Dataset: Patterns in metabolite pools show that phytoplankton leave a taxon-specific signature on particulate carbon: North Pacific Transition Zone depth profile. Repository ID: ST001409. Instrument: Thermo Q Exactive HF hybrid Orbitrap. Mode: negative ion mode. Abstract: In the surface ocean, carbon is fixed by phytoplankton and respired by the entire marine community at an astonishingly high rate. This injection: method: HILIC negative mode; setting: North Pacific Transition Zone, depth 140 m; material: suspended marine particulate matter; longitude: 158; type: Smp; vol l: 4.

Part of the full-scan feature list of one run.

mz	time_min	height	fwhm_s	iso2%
276.860	10.43	4.1e4	17	-
274.863	10.43	3.1e4	6	-
219.046	10.45	5.5e4	14	-
96.723	10.45	4.5e4	13	-
93.034	10.45	3.4e4	11	-
97.975	10.45	3.0e4	18	-
94.924	10.46	4.2e5	41	-
213.863	10.46	4.7e4	45	-
96.921	10.48	7.5e4	6	-
82.029	10.48	3.2e4	10	-
114.019	10.48	3.0e4	8	-
141.918	10.48	2.5e4	27	-
126.903	10.49	2.6e5	60	-
95.985	10.49	4.1e4	30	-
204.849	10.51	2.1e5	66	-
98.024	10.51	3.4e4	17	-
179.035	10.51	2.7e4	6	-
116.917	10.52	1.2e5	54	-
137.035	10.52	2.6e4	10	-
60.983	10.54	1.0e5	11	-
60.870	10.56	7.8e4	11	-
210.840	10.56	7.1e4	24	-
65.013	10.56	4.6e4	16	-
94.924	10.57	4.1e5	10	-
82.971	10.57	1.6e5	65	-
248.839	10.57	3.5e4	26	-
169.098	10.57	3.3e4	22	-
128.932	10.57	3.2e4	29	-
162.893	10.57	3.0e4	5	-
252.833	10.57	3.0e4	18	-
103.998	10.57	2.8e4	10	-
80.974	10.59	3.3e5	63	-
128.863	10.59	2.0e4	8	-
132.953	10.60	2.6e4	6	-
238.886	10.60	2.2e4	4	-
130.504	10.62	2.6e4	15	-
154.915	10.63	4.8e4	37	-
250.836	10.65	5.3e4	22	-
223.816	10.65	2.3e4	12	-
781.010	10.66	2.9e4	13	-
60.870	10.68	5.4e4	10	-
121.051	10.68	4.8e4	13	-
65.997	10.68	4.6e4	11	-
93.008	10.69	3.9e4	17	-
167.013	10.69	2.5e4	9	-
648.503	10.69	2.4e4	8	-
125.899	10.71	3.0e5	21	-
127.896	10.71	1.1e5	22	-
122.035	10.71	4.3e4	23	-
163.062	10.71	4.2e4	21	-
101.023	10.71	3.2e4	4	-
116.024	10.71	3.1e4	11	-
82.029	10.71	3.1e4	10	-
125.035	10.71	2.9e4	10	-
66.009	10.71	2.6e4	8	-
158.909	10.71	2.6e4	8	-
145.051	10.72	1.2e5	10	-
132.056	10.72	1.1e5	10	-
96.921	10.72	7.6e4	24	-
147.067	10.72	3.0e4	10	-
131.035	10.74	7.3e4	13	-
118.040	10.74	6.1e4	11	-
133.051	10.74	4.8e4	7	-
90.009	10.74	3.6e4	11	-
186.078	10.74	3.1e4	6	-
162.842	10.74	1.8e4	8	-
458.996	10.77	1.3e5	31	-
651.498	10.77	5.1e4	9	-
182.943	10.77	2.2e4	11	-
386.481	10.80	4.9e4	10	-
702.504	10.80	3.8e4	23	-
494.485	10.80	2.6e4	12	-
113.023	10.80	2.2e4	10	-
600.491	10.82	5.2e4	17	-
254.971	10.82	3.5e4	22	-
108.901	10.82	2.5e4	6	-
101.023	10.82	1.9e4	5	-
114.935	10.83	4.0e5	5	-
413.981	10.83	7.1e4	31	-
229.956	10.83	5.1e4	25	-
196.973	10.83	5.0e4	24	-
594.500	10.85	1.2e5	12	-
758.501	10.85	7.6e4	5	-
786.002	10.85	7.2e4	12	-
360.978	10.85	7.2e4	14	-
199.970	10.86	3.3e5	32	-
625.994	10.86	1.1e5	10	-
620.003	10.86	4.1e4	16	-
284.956	10.86	3.5e4	22	-
330.980	10.86	3.4e4	23	-
299.986	10.88	3.9e5	32	-
357.982	10.88	3.5e5	23	-
305.977	10.88	3.0e5	31	-
91.966	10.88	3.0e5	18	-
623.997	10.88	2.5e5	11	-
597.496	10.88	1.9e5	14	-
622.999	10.88	1.8e5	23	-
624.996	10.88	1.7e5	10	-
438.485	10.88	1.5e5	18	-
598.494	10.88	1.4e5	16	-
492.487	10.88	1.4e5	18	-
568.996	10.88	1.3e5	8	-
519.988	10.88	1.1e5	23	-
405.993	10.88	9.7e4	26	-
567.997	10.88	8.6e4	4	-
621.001	10.88	8.4e4	17	-
433.492	10.88	6.4e4	13	-
755.506	10.88	6.2e4	12	-
572.991	10.88	5.8e4	23	-
756.505	10.88	5.5e4	12	-
546.489	10.88	5.4e4	14	-
593.501	10.88	5.1e4	12	-
649.500	10.88	5.1e4	8	-
486.496	10.88	4.9e4	15	-
650.499	10.88	4.1e4	16	-
201.967	10.88	3.9e4	21	-
194.976	10.88	3.6e4	25	-
278.477	10.88	3.5e4	13	-
147.915	10.88	3.1e4	9	-
324.440	10.88	2.5e4	13	-
460.993	10.89	4.2e5	32	-
838.007	10.89	3.3e5	16	-
327.486	10.89	3.3e5	21	-
407.990	10.89	3.0e5	29	-
358.981	10.89	2.8e5	29	-
836.011	10.89	2.6e5	14	-
383.485	10.89	2.5e5	16	-
596.497	10.89	2.2e5	16	-
408.988	10.89	2.2e5	21	-
436.488	10.89	2.1e5	21	-
840.004	10.89	1.8e5	14	38
410.985	10.89	1.7e5	20	-
384.484	10.89	1.7e5	18	-
838.673	10.89	1.7e5	12	-
130.956	10.89	1.6e5	8	-
516.992	10.89	1.6e5	20	-
622.000	10.89	1.5e5	13	-
352.989	10.89	1.4e5	21	-
487.495	10.89	1.4e5	20	-
569.996	10.89	1.2e5	13	-
385.482	10.89	1.1e5	18	-
541.497	10.89	1.1e5	14	-
570.994	10.89	1.0e5	14	-
599.493	10.89	1.0e5	20	-
801.341	10.89	1.0e5	6	-
518.988	10.89	9.8e4	11	-
571.992	10.89	9.5e4	10	-
835.012	10.89	8.3e4	9	-
276.480	10.89	7.6e4	14	-
402.947	10.89	7.3e4	8	-
787.000	10.89	7.2e4	16	-
359.979	10.89	6.4e4	18	-
307.974	10.89	6.4e4	29	-
132.953	10.89	5.9e4	9	-
587.330	10.89	5.5e4	12	-
837.674	10.89	5.2e4	13	-
238.893	10.89	5.1e4	21	-
705.500	10.89	4.7e4	20	-
781.009	10.89	4.7e4	7	-
729.004	10.89	4.4e4	19	-
690.641	10.89	4.4e4	9	-
676.002	10.89	4.4e4	14	-
405.942	10.89	4.3e4	12	-
234.899	10.89	4.0e4	23	-
499.324	10.89	3.9e4	10	-
817.677	10.89	3.9e4	8	-
401.948	10.89	3.9e4	16	-
742.977	10.89	3.6e4	7	-
742.312	10.89	3.4e4	10	-
840.504	10.89	3.1e4	12	-
247.981	10.89	2.8e4	20	-
733.997	10.89	2.7e4	17	-
150.853	10.89	2.3e4	16	-
411.984	10.91	2.5e5	24	-
488.493	10.91	1.9e5	20	-
697.331	10.91	1.4e5	11	-
380.490	10.91	1.0e5	13	-
785.670	10.91	1.0e5	12	-
208.934	10.91	9.9e4	6	-
236.896	10.91	7.0e4	16	-
277.478	10.91	4.6e4	22	-
139.921	10.91	4.6e4	8	-
679.663	10.91	4.3e4	14	-
143.969	10.91	3.9e4	26	-
691.340	10.91	3.8e4	10	-
210.932	10.91	3.7e4	6	-
744.976	10.91	3.1e4	15	-
639.002	10.91	2.8e4	14	-
148.863	10.92	3.3e5	13	-
694.003	10.92	2.7e5	11	-
696.000	10.92	2.5e5	11	34
496.994	10.92	2.2e5	8	-
693.337	10.92	2.2e5	12	-
427.654	10.92	1.8e5	8	-
677.001	10.92	1.2e5	11	57
326.488	10.92	1.1e5	20	-
551.330	10.92	1.0e5	11	-
783.672	10.92	9.9e4	11	-
428.986	10.92	9.3e4	10	-
481.988	10.92	9.0e4	7	-
